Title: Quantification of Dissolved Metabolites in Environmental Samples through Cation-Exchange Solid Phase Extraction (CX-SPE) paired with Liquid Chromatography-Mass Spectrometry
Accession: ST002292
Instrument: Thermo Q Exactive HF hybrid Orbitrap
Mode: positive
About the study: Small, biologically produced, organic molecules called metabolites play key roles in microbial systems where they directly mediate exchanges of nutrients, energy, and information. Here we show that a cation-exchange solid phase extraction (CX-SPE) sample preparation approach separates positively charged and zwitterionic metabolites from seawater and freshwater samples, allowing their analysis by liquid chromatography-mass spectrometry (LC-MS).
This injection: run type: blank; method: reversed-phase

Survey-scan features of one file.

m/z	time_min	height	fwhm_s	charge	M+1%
315.196	10.00	5.1e6	3	1	20
238.615	10.00	9.5e5	3	2	30
488.226	10.10	4.1e5	4	1	27
371.093	10.11	4.1e5	5	1	23
302.306	10.12	1.3e6	3	1	19
277.180	10.21	6.7e5	3	1	18
168.016	10.25	6.1e5	388	-	-
116.053	10.28	1.3e6	5	1	5
297.059	10.28	2.3e6	4	1	9
139.018	10.41	1.3e7	390	-	-
164.067	10.41	1.0e6	388	-	-
235.170	10.46	8.8e5	3	1	14
123.041	10.49	9.6e5	208	-	-
302.154	10.50	6.0e5	3	1	21
512.417	10.52	4.4e5	3	1	30
468.390	10.53	5.8e5	3	1	28
327.078	10.53	4.2e5	3	1	17
424.364	10.53	5.8e5	3	1	26
277.217	10.54	7.4e5	4	1	17
432.260	10.54	9.2e5	4	1	24
405.054	10.56	9.5e5	10	1	27
233.194	10.60	4.1e5	3	1	15
343.155	10.62	4.1e5	8	1	23
279.159	10.64	5.0e5	6	1	18
163.076	10.64	7.4e5	7	1	11
365.137	10.64	5.6e5	7	1	21
94.046	10.73	1.1e6	399	-	-
405.054	10.74	9.1e5	5	-	-
302.154	10.75	1.7e6	3	1	22
111.021	10.77	4.0e5	86	-	-
295.227	10.79	7.5e5	6	-	-
360.275	10.81	4.0e5	5	1	22
389.112	10.83	5.6e5	3	-	-
482.406	10.90	6.8e5	3	1	29
358.202	10.91	1.6e6	3	1	20
313.144	10.91	3.1e6	3	1	19
149.023	10.91	2.1e6	4	1	9
335.126	10.91	7.7e5	3	1	19
91.055	10.91	7.0e5	3	1	7
438.379	10.92	9.3e5	4	1	26
